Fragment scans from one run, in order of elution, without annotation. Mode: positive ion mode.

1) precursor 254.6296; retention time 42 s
> 10 %: 84.0426; 110.0691; 111.0740; 113.0697; 130.0509; 143.1176; 147.0998; 154.0696; 156.0770; 166.0952; 181.1060; 184.1522; 195.1096; 210.1072; 211.1223; 227.1141
≤ 10 %: 84.0819; 102.0584

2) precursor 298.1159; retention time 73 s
> 10 %: 84.0798; 178.0929; 210.0890; 227.1019; 244.1648; 288.1090; 298.1195
≤ 10 %: 84.0434; 120.0856; 176.9808; 181.0573; 187.0220; 217.1416; 223.1034; 223.1527; 224.1009; 240.1284; 255.9878

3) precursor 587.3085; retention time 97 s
> 10 %: 84.0831; 86.0958; 134.9819; 198.1161; 201.1027; 217.1182; 225.9616; 246.1655; 280.1299; 313.7747; 355.1783; 431.2052; 473.1491; 479.2493; 568.2595; 578.8005; 579.3005; 587.3041

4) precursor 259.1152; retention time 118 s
> 10 %: 84.0810; 85.0646; 86.0959; 136.9913; 139.0594; 154.0749; 185.0802; 203.0229; 209.0778; 218.0255; 220.0513; 259.1154
≤ 10 %: 84.0394; 105.0550; 137.0735; 160.9082; 176.9786; 237.8943

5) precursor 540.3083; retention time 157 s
> 10 %: 86.0956; 155.1171; 183.1486; 200.1388; 215.1384; 216.1410; 228.1335
≤ 10 %: 126.0538; 141.1016; 183.1115; 195.1124; 201.1230; 211.1440; 294.1801; 308.1962; 316.1883; 417.7377; 537.3046

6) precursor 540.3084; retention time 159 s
> 10 %: 86.0956; 183.1492; 200.1387; 201.1241; 215.1393; 216.1423; 228.1333
≤ 10 %: 155.1177; 167.1156; 183.1116; 211.1453; 294.1789; 308.1964; 316.1875; 409.2417; 417.7383; 418.2419; 537.3024

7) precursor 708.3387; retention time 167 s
> 10 %: 86.0965; 110.0689; 120.0788; 136.0745; 155.0782; 171.0768; 183.1523; 212.1042; 229.1546; 230.1142; 230.1569; 231.0978; 244.1260; 259.0909; 326.2053; 330.1276; 440.2475; 534.2293

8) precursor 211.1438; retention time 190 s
> 10 %: 86.0921; 138.1324; 151.1180; 192.1055; 211.1464
≤ 10 %: 98.0585; 128.9791; 151.0581; 167.1501; 170.9607; 171.0651; 171.1141; 183.1491; 187.0615

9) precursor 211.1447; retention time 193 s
> 10 %: 84.9594; 86.0995; 124.9928; 143.9947; 184.1396; 211.1461
≤ 10 %: 100.0719; 131.9171; 142.0674; 146.9345; 150.9559; 201.0039; 206.0203

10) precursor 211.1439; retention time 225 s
> 10 %: 129.0359; 211.1414
≤ 10 %: 86.0893; 98.0591; 125.9850; 138.1288; 140.1491; 161.0912; 164.0729

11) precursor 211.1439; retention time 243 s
> 10 %: 183.1495; 211.1455
≤ 10 %: 83.0844; 87.1038; 97.1108; 97.9936; 98.0590; 129.9335; 154.0739; 184.9625; 193.0781

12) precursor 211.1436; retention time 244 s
> 10 %: 86.0948; 105.0704; 114.1007; 183.1212; 211.1457
≤ 10 %: 81.0697; 98.0597; 146.9960; 149.9395; 153.0690; 166.1227; 169.0750; 183.1423; 192.9946

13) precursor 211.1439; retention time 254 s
> 10 %: 98.0605; 152.9485; 154.0740; 183.1492; 211.1455
≤ 10 %: 84.9586; 105.0784; 121.0999; 125.9863; 132.0736; 138.1276; 139.1348; 155.0740; 176.0397; 182.8062; 190.0624; 192.1435; 205.0190

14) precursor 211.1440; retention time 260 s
> 10 %: 183.1457; 211.1474
≤ 10 %: 86.0967; 127.1335; 134.0128; 140.1428; 148.9444; 149.9444; 150.9315; 150.9663; 156.9733; 180.0465; 187.0290; 209.1378

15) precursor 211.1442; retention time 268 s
> 10 %: 98.0619; 154.0686; 211.1458
≤ 10 %: 86.0945; 127.9790; 165.0343; 190.0287; 203.9994

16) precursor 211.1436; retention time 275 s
> 10 %: 86.0958; 154.0760; 211.1468
≤ 10 %: 83.9782; 84.9606; 88.9510; 112.9772; 137.1330; 144.0023; 155.1517; 186.9811; 194.1197; 198.1639

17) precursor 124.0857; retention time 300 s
> 10 %: 84.9568; 124.0848
≤ 10 %: 106.0700

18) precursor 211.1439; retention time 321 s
> 10 %: 98.0585; 184.1583; 211.1459
≤ 10 %: 84.9492; 85.0997; 114.0924; 149.9385; 152.9423; 154.0708; 165.1216; 175.0261

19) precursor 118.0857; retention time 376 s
> 10 %: 85.9473; 118.0858

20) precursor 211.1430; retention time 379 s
> 10 %: 86.0980; 154.0820; 211.1460
≤ 10 %: 93.0546; 115.0916; 136.0825; 167.0149; 167.1199; 172.9799; 183.1494; 184.8898

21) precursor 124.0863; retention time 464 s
> 10 %: 124.0859
≤ 10 %: 116.9717

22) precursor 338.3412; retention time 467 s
> 10 %: 81.0696; 83.0861; 84.0802; 97.0962; 125.1323; 128.1046; 135.1225; 136.1203; 149.1323; 153.1303; 156.1314; 185.1642; 231.1026; 257.9039; 259.8670; 296.3310; 321.3149; 338.3441

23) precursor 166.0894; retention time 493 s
> 10 %: 82.0645; 120.0796; 124.0854; 125.0813; 149.0560
≤ 10 %: 103.0560; 107.0622; 131.0474; 148.0895

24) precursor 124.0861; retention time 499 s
> 10 %: 124.0860
≤ 10 %: 83.0591

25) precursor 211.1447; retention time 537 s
> 10 %: 86.0950; 114.0948; 211.1454
≤ 10 %: 83.0478; 98.0541; 164.1166; 170.1965; 180.0719; 183.1495; 195.0801; 195.1014

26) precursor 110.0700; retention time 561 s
> 10 %: 78.9993; 79.9963; 83.9959; 88.0059; 92.0527; 93.0023; 97.0107; 110.0718

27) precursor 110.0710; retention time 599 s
> 10 %: 109.0759; 110.0707

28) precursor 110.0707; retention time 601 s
> 10 %: 110.0708
≤ 10 %: 92.0494

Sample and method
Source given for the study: Homo sapiens
Acquired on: maXis
Preparation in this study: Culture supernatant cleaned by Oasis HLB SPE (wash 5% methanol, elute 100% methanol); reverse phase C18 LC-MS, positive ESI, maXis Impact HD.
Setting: aerobic
Medium: tryptic soy broth
Method: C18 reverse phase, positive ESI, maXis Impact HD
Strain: Escherichia coli MS 57-2
Material: culture supernatant
Extract: SPE, 100% methanol elution
Data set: HMP cultures full set
